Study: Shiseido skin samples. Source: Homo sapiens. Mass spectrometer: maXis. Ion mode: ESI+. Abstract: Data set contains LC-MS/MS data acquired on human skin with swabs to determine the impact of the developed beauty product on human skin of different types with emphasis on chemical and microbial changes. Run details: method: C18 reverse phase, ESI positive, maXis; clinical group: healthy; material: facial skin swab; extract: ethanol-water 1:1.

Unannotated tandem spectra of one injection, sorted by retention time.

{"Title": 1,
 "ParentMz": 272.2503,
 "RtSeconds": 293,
 "peaks": [[118.990, 90], [136.014, 51], [195.915, 167], [216.941, 78], [218.886, 83], [224.239, 104], [226.052, 93], [226.252, 83], [230.935, 78], [235.101, 80], [236.237, 80], [237.245, 110], [253.145, 59], [254.247, 999], [254.954, 116], [255.256, 175], [259.003, 100], [259.080, 86]]}

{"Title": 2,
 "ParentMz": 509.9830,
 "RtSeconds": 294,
 "peaks": [[89.057, 307], [103.074, 999], [161.117, 330], [177.114, 287], [222.155, 253], [285.874, 266], [346.162, 336], [349.197, 250], [428.993, 297], [434.531, 269], [446.922, 263], [496.322, 289], [506.968, 403], [507.311, 385], [507.495, 702], [507.521, 793], [507.997, 403], [508.325, 307]]}

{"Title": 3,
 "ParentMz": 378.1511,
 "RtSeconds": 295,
 "peaks": [[209.049, 171], [223.135, 224], [240.254, 204], [290.893, 233], [298.924, 189], [303.250, 182], [306.914, 274], [316.875, 166], [331.139, 189], [335.111, 229], [341.236, 245], [342.141, 231], [346.130, 180], [360.152, 999], [360.194, 301], [360.339, 195], [361.156, 285], [365.075, 202]]}

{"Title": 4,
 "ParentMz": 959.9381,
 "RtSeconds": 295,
 "peaks": [[89.058, 986], [212.138, 825], [245.158, 600], [286.093, 516], [300.141, 580], [319.101, 496], [349.053, 542], [456.543, 600], [466.187, 471], [687.732, 761], [707.370, 529], [730.005, 477], [769.090, 471], [878.008, 567], [934.508, 503], [938.543, 516], [949.990, 999], [957.980, 516]]}

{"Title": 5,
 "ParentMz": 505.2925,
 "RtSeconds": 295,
 "peaks": [[117.085, 782], [124.078, 508], [173.097, 545], [177.107, 945], [187.094, 429], [231.131, 495], [233.075, 479], [266.083, 479], [279.229, 404], [306.159, 408], [320.877, 541], [330.970, 429], [339.128, 420], [422.152, 508], [460.293, 408], [498.486, 558], [503.222, 454], [503.290, 999]]}

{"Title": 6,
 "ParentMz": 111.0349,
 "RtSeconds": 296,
 "peaks": [[79.019, 612], [87.003, 797], [88.026, 595], [90.063, 101], [97.027, 999], [99.946, 208], [100.012, 589]]}

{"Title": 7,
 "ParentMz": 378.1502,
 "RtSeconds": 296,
 "peaks": [[144.092, 411], [147.121, 415], [156.078, 493], [185.112, 260], [205.095, 497], [213.079, 424], [241.121, 450], [245.945, 433], [269.148, 463], [280.939, 467], [285.119, 264], [286.197, 316], [291.891, 463], [360.155, 999], [360.373, 260], [361.144, 346], [363.240, 268], [368.250, 428]]}

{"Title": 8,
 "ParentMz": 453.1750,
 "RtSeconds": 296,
 "peaks": [[152.062, 519], [171.097, 485], [195.035, 446], [215.127, 495], [225.811, 349], [231.994, 441], [263.161, 528], [328.217, 373], [335.179, 596], [361.239, 359], [369.372, 407], [380.025, 427], [383.248, 378], [407.128, 354], [413.046, 466], [434.458, 524], [437.238, 369], [451.284, 999]]}

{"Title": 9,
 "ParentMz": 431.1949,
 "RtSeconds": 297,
 "peaks": [[89.059, 99], [97.064, 75], [103.073, 94], [133.062, 772], [134.066, 74], [147.064, 89], [173.128, 90], [225.078, 97], [225.165, 101], [261.109, 76], [295.125, 102], [297.132, 999], [298.140, 188], [309.205, 83], [338.821, 74], [354.161, 83], [366.165, 101], [431.191, 103]]}

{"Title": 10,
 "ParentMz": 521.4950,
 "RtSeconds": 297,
 "peaks": [[102.067, 221], [125.099, 208], [127.072, 219], [133.088, 201], [221.150, 224], [243.123, 203], [266.179, 221], [322.023, 235], [389.252, 203], [404.479, 239], [446.746, 226], [470.091, 212], [498.312, 250], [498.490, 427], [507.496, 999], [507.998, 400], [519.266, 275], [519.316, 451]]}

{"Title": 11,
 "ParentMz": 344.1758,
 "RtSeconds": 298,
 "peaks": [[117.995, 311], [162.017, 999], [172.971, 372], [240.228, 383], [253.878, 483], [261.018, 300], [265.179, 444], [266.961, 449], [275.012, 355], [286.951, 488], [295.116, 449], [296.174, 500], [299.062, 266], [300.140, 427], [305.247, 799], [325.278, 472], [326.920, 300], [342.163, 616]]}

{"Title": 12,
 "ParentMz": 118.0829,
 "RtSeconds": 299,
 "peaks": [[118.085, 999], [118.108, 211]]}

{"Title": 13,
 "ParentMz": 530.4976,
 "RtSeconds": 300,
 "peaks": [[130.083, 710], [146.087, 606], [189.025, 792], [191.070, 558], [229.916, 737], [267.163, 565], [272.133, 551], [277.095, 772], [280.928, 889], [288.200, 696], [292.858, 551], [303.085, 648], [306.915, 648], [372.225, 551], [426.422, 531], [439.268, 703], [467.167, 744], [498.485, 999]]}

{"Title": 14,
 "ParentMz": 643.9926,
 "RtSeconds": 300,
 "peaks": [[99.031, 307], [133.086, 999], [135.082, 313], [164.076, 390], [183.017, 322], [296.045, 287], [300.951, 299], [301.898, 305], [343.160, 337], [353.830, 310], [417.227, 278], [461.246, 269], [539.268, 351], [586.279, 337], [598.460, 266], [628.341, 278], [641.293, 302], [641.327, 413]]}

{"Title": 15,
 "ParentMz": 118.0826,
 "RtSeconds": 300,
 "peaks": [[88.022, 170], [118.086, 999]]}

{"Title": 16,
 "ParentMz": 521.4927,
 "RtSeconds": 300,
 "peaks": [[167.097, 411], [196.133, 348], [205.144, 461], [250.167, 394], [339.984, 383], [370.339, 447], [387.733, 380], [405.858, 376], [467.237, 376], [498.489, 809], [498.531, 447], [498.991, 746], [502.775, 348], [504.495, 419], [507.496, 999], [507.993, 672], [510.508, 528], [519.320, 587]]}

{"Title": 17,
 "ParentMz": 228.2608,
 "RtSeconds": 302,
 "peaks": [[81.070, 783], [97.068, 585], [97.099, 756], [127.114, 720], [191.942, 999], [193.161, 783], [204.945, 639], [206.029, 513]]}

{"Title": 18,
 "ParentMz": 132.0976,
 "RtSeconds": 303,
 "peaks": [[113.961, 999], [132.100, 492]]}

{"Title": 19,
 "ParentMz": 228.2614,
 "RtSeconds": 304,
 "peaks": [[167.107, 825], [175.967, 999], [191.942, 693], [209.952, 347]]}

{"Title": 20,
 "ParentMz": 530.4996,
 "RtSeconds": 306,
 "peaks": [[80.049, 242], [87.042, 266], [89.056, 441], [102.068, 493], [103.074, 649], [124.076, 276], [133.086, 999], [161.114, 200], [175.096, 226], [177.110, 857], [179.115, 222], [221.139, 396], [292.143, 219], [300.112, 198], [348.904, 205], [387.233, 206], [419.147, 189], [507.498, 446]]}

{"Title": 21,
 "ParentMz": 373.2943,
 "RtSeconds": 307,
 "peaks": [[254.248, 999], [255.250, 240]]}

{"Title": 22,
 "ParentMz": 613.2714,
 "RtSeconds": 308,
 "peaks": [[87.041, 183], [89.058, 495], [133.085, 999], [142.094, 201], [174.074, 194], [215.165, 186], [227.056, 289], [283.185, 204], [300.828, 211], [355.106, 233], [387.200, 198], [425.187, 406], [453.179, 240], [471.192, 201], [499.830, 176], [556.766, 245], [597.318, 289], [611.330, 292]]}

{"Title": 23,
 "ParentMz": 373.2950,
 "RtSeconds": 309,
 "peaks": [[254.247, 999], [255.250, 161]]}

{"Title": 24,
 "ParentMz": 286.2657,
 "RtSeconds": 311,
 "peaks": [[85.107, 80], [97.091, 75], [135.084, 61], [159.008, 84], [167.144, 71], [197.083, 68], [201.081, 56], [212.916, 87], [238.251, 101], [245.099, 51], [250.263, 76], [251.250, 118], [254.253, 49], [268.262, 999], [269.264, 189], [269.914, 54], [272.022, 71], [284.329, 43]]}

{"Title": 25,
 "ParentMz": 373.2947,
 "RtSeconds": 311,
 "peaks": [[103.074, 64], [161.089, 53], [165.951, 70], [167.036, 39], [233.894, 100], [244.872, 113], [247.085, 60], [249.146, 109], [254.246, 999], [255.251, 269], [256.257, 93], [268.271, 151], [313.168, 82], [327.041, 79], [333.088, 41], [353.193, 43], [355.166, 79], [355.256, 47]]}

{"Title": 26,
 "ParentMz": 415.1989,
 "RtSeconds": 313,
 "peaks": [[119.084, 999], [120.090, 688], [135.079, 328], [181.107, 303], [206.085, 414], [213.094, 220], [215.176, 200], [238.878, 203], [254.088, 288], [258.155, 194], [263.281, 220], [276.081, 163], [283.082, 271], [287.201, 163], [316.675, 177], [346.173, 317], [376.347, 171], [413.274, 188]]}

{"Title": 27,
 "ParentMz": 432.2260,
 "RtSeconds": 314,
 "peaks": [[103.074, 406], [119.082, 999], [125.097, 310], [127.032, 441], [201.103, 589], [211.064, 423], [247.092, 310], [266.071, 519], [315.153, 353], [320.951, 353], [328.147, 327], [333.201, 515], [358.841, 362], [359.168, 432], [369.116, 401], [398.195, 353], [412.980, 314], [428.201, 371]]}

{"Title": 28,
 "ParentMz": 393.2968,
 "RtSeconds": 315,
 "peaks": [[107.073, 268], [167.035, 233], [203.055, 205], [228.055, 200], [247.088, 189], [290.245, 810], [299.149, 224], [304.991, 230], [320.160, 211], [331.222, 244], [335.305, 999], [336.319, 186], [351.227, 224], [357.186, 183], [381.868, 290], [381.997, 235], [383.172, 260], [391.305, 194]]}

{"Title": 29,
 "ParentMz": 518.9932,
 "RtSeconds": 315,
 "peaks": [[89.058, 790], [133.085, 588], [177.109, 399], [193.124, 271], [218.150, 308], [227.063, 305], [229.075, 298], [231.126, 276], [257.083, 271], [265.164, 340], [359.946, 293], [480.498, 404], [498.493, 795], [499.005, 345], [507.496, 999], [509.991, 298], [517.274, 406], [517.311, 805]]}

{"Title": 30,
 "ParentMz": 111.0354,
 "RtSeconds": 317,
 "peaks": [[79.023, 52], [88.022, 999], [97.028, 322], [99.011, 348], [100.030, 909], [111.039, 364]]}

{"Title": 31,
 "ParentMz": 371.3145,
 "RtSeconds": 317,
 "peaks": [[143.121, 60], [226.092, 48], [229.024, 51], [241.143, 80], [254.247, 85], [260.125, 62], [268.262, 999], [269.268, 406], [275.960, 68], [280.922, 54], [282.852, 45], [292.107, 50], [299.905, 52], [325.920, 50], [337.203, 45], [353.195, 57], [363.802, 68], [369.271, 43]]}

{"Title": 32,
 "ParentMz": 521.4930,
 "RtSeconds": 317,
 "peaks": [[89.062, 149], [171.087, 194], [205.143, 162], [218.105, 155], [221.926, 158], [248.087, 147], [284.062, 212], [304.332, 219], [365.207, 150], [369.157, 175], [373.761, 178], [396.862, 160], [405.891, 212], [499.030, 181], [500.234, 212], [507.494, 999], [519.244, 170], [519.326, 475]]}

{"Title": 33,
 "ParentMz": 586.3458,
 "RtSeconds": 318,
 "peaks": [[89.061, 546], [103.073, 999], [124.080, 497], [131.106, 752], [133.086, 431], [137.060, 567], [147.101, 643], [177.113, 902], [261.173, 554], [263.087, 524], [263.198, 528], [273.008, 537], [285.165, 449], [357.133, 449], [371.223, 475], [533.318, 488], [534.313, 440], [583.892, 889]]}

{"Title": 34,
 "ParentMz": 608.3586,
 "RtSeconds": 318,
 "peaks": [[87.046, 451], [103.075, 551], [109.064, 417], [117.093, 413], [133.085, 999], [155.101, 369], [161.117, 754], [167.075, 424], [172.124, 455], [177.111, 720], [194.115, 379], [274.890, 351], [281.227, 396], [392.683, 396], [489.165, 482], [523.281, 403], [593.341, 386], [606.319, 544]]}

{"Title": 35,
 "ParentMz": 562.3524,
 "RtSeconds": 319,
 "peaks": [[89.057, 999], [103.075, 498], [107.077, 384], [117.094, 365], [132.107, 395], [133.087, 593], [147.099, 372], [165.095, 376], [165.127, 384], [199.126, 372], [221.137, 475], [224.132, 384], [270.106, 391], [290.155, 380], [449.216, 517], [483.188, 456], [552.838, 403], [560.384, 365]]}

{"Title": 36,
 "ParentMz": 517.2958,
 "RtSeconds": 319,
 "peaks": [[81.046, 511], [87.042, 448], [103.078, 710], [147.102, 470], [147.131, 411], [161.114, 999], [187.131, 470], [248.922, 470], [307.172, 529], [321.695, 402], [326.101, 565], [343.204, 402], [395.480, 443], [413.262, 461], [452.225, 475], [483.812, 411], [507.489, 723], [513.691, 434]]}

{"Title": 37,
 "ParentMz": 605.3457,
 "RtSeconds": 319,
 "peaks": [[103.074, 999], [117.096, 534], [143.108, 510], [147.103, 970], [177.114, 767], [178.114, 742], [205.147, 524], [235.092, 505], [261.127, 480], [275.175, 514], [283.170, 534], [292.863, 490], [332.857, 559], [393.194, 514], [558.817, 505], [582.093, 682], [602.378, 643], [603.339, 698]]}

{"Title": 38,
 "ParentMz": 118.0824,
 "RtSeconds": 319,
 "peaks": [[99.003, 106], [118.085, 999]]}

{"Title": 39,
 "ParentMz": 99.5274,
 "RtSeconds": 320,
 "peaks": [[79.019, 504], [88.021, 999], [97.028, 205]]}

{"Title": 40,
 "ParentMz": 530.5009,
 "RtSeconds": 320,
 "peaks": [[103.072, 999], [117.090, 599], [134.089, 413], [161.153, 500], [177.113, 615], [205.125, 425], [279.093, 409], [330.841, 450], [355.290, 533], [389.233, 537], [396.864, 396], [433.950, 396], [447.129, 586], [457.290, 553], [473.285, 442], [507.498, 698], [519.497, 425], [528.288, 405]]}

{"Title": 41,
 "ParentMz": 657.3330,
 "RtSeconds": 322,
 "peaks": [[89.059, 999], [113.058, 361], [135.090, 308], [155.101, 392], [157.082, 311], [207.100, 311], [227.130, 885], [239.120, 308], [263.086, 349], [319.139, 308], [339.190, 422], [344.318, 339], [366.161, 321], [392.276, 358], [415.235, 632], [416.240, 364], [470.249, 327], [622.336, 515]]}

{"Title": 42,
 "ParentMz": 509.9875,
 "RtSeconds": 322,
 "peaks": [[89.059, 399], [95.088, 192], [117.090, 264], [177.109, 174], [261.074, 221], [281.049, 272], [321.115, 231], [356.063, 188], [381.088, 219], [390.207, 233], [404.994, 203], [424.208, 199], [449.287, 235], [453.193, 176], [498.490, 528], [498.991, 182], [507.496, 999], [508.302, 237]]}

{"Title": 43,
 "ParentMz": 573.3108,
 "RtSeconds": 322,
 "peaks": [[103.072, 457], [133.085, 353], [177.113, 446], [209.118, 298], [227.121, 701], [228.130, 306], [327.202, 390], [342.896, 372], [385.222, 999], [399.229, 332], [429.335, 311], [458.828, 454], [483.378, 300], [498.818, 337], [504.826, 343], [521.670, 300], [553.332, 303], [571.307, 361]]}

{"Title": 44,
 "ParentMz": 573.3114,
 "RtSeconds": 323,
 "peaks": [[95.011, 370], [131.109, 304], [177.113, 352], [180.091, 395], [185.900, 337], [227.125, 957], [246.074, 298], [246.108, 446], [267.090, 301], [275.172, 355], [337.106, 486], [338.118, 443], [385.224, 519], [460.779, 325], [537.302, 617], [550.003, 404], [555.310, 999], [571.328, 446]]}

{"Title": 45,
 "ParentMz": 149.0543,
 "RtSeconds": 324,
 "peaks": [[105.033, 999]]}

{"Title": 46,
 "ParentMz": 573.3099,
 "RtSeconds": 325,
 "peaks": [[89.061, 412], [102.068, 404], [123.080, 400], [149.068, 469], [169.936, 376], [175.122, 550], [175.148, 376], [177.109, 473], [190.020, 469], [281.084, 445], [287.137, 457], [311.120, 550], [337.108, 999], [338.105, 388], [386.226, 477], [414.711, 396], [458.812, 392], [555.333, 514]]}

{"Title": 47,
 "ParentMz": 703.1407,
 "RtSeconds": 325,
 "peaks": [[87.042, 539], [117.090, 677], [125.096, 544], [131.070, 851], [143.107, 502], [177.111, 587], [189.147, 571], [199.127, 502], [248.020, 555], [279.107, 492], [379.256, 634], [407.056, 999], [407.347, 544], [465.298, 534], [495.292, 851], [512.274, 608], [553.962, 518], [700.932, 571]]}

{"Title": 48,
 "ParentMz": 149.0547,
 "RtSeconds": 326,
 "peaks": [[105.028, 749], [113.843, 140], [118.005, 999]]}

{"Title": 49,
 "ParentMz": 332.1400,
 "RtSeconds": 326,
 "peaks": [[101.057, 104], [118.072, 89], [149.059, 999], [167.103, 85], [175.106, 154], [196.014, 124], [259.150, 91], [281.109, 85], [283.263, 161], [294.919, 117], [295.193, 111], [310.685, 80], [312.130, 84], [313.116, 85], [313.173, 89], [314.307, 126], [315.960, 113], [319.109, 88]]}

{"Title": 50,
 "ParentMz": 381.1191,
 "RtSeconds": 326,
 "peaks": [[132.104, 227], [174.940, 158], [190.950, 452], [198.085, 185], [225.046, 199], [230.106, 234], [231.981, 225], [241.148, 156], [256.873, 234], [323.127, 140], [324.164, 156], [332.851, 145], [341.132, 491], [359.142, 452], [364.144, 177], [370.198, 144], [377.152, 420], [381.124, 999]]}

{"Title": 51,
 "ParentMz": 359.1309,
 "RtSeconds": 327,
 "peaks": [[127.145, 201], [136.008, 151], [153.085, 141], [208.956, 221], [213.062, 136], [227.146, 180], [241.047, 146], [261.068, 125], [261.182, 213], [275.053, 146], [299.126, 144], [305.120, 156], [323.123, 333], [324.251, 149], [341.129, 999], [342.127, 142], [343.124, 204], [353.053, 125]]}

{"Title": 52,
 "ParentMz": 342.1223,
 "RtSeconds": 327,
 "peaks": [[127.105, 360], [172.942, 480], [183.097, 351], [190.954, 999], [192.892, 346], [219.103, 255], [222.994, 370], [226.163, 572], [240.228, 312], [249.189, 355], [261.059, 255], [263.078, 216], [279.189, 528], [285.099, 384], [289.134, 264], [301.840, 389], [312.191, 538], [323.686, 476]]}

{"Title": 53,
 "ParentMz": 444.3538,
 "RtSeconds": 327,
 "peaks": [[146.104, 148], [161.081, 160], [173.115, 140], [177.114, 200], [199.130, 138], [217.073, 202], [220.149, 188], [227.132, 190], [254.124, 212], [257.130, 224], [271.922, 168], [279.053, 192], [325.273, 999], [326.279, 324], [334.072, 162], [334.261, 146], [339.178, 202], [392.253, 158]]}

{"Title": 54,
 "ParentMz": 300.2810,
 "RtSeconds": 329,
 "peaks": [[100.073, 39], [141.162, 64], [155.106, 38], [167.146, 42], [189.104, 57], [193.052, 40], [199.065, 39], [211.205, 49], [235.065, 48], [239.149, 44], [245.061, 37], [252.284, 39], [253.267, 79], [264.265, 87], [265.249, 109], [266.949, 36], [282.278, 999], [283.278, 183]]}

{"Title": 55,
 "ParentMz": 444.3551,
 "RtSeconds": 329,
 "peaks": [[117.089, 450], [123.107, 406], [154.999, 468], [155.147, 446], [175.077, 392], [191.132, 441], [247.077, 392], [257.928, 428], [258.103, 526], [280.925, 374], [287.082, 526], [302.110, 424], [309.282, 513], [325.273, 999], [343.179, 428], [360.160, 383], [380.668, 522], [427.858, 392]]}

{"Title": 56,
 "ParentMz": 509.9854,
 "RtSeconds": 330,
 "peaks": [[149.101, 303], [221.119, 316], [238.954, 235], [239.139, 248], [249.930, 243], [251.098, 216], [251.130, 216], [319.872, 280], [329.171, 235], [359.949, 214], [360.170, 245], [432.712, 337], [435.789, 248], [451.481, 237], [454.222, 337], [460.196, 258], [491.302, 256], [507.491, 999]]}

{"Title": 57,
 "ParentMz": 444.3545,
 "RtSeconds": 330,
 "peaks": [[133.051, 652], [151.110, 503], [162.134, 591], [167.109, 551], [167.146, 544], [185.105, 659], [213.165, 605], [251.171, 612], [263.909, 707], [324.345, 537], [325.280, 584], [331.188, 707], [346.195, 537], [367.156, 788], [404.726, 755], [418.692, 999], [426.295, 544], [442.255, 693]]}

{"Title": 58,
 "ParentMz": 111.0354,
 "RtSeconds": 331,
 "peaks": [[74.972, 235], [79.017, 495], [88.023, 471], [91.027, 442], [99.013, 999]]}

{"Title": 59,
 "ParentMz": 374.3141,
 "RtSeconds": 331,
 "peaks": [[169.062, 70], [205.075, 70], [205.153, 80], [208.083, 94], [217.016, 69], [226.218, 104], [232.996, 71], [235.061, 74], [254.249, 68], [255.232, 999], [256.237, 141], [273.141, 88], [287.140, 75], [318.091, 70], [329.159, 83], [330.926, 81], [347.031, 99], [372.350, 66]]}

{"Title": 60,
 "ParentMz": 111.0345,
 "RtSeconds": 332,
 "peaks": [[79.018, 913], [88.020, 845], [97.028, 999], [98.103, 115], [98.863, 375]]}
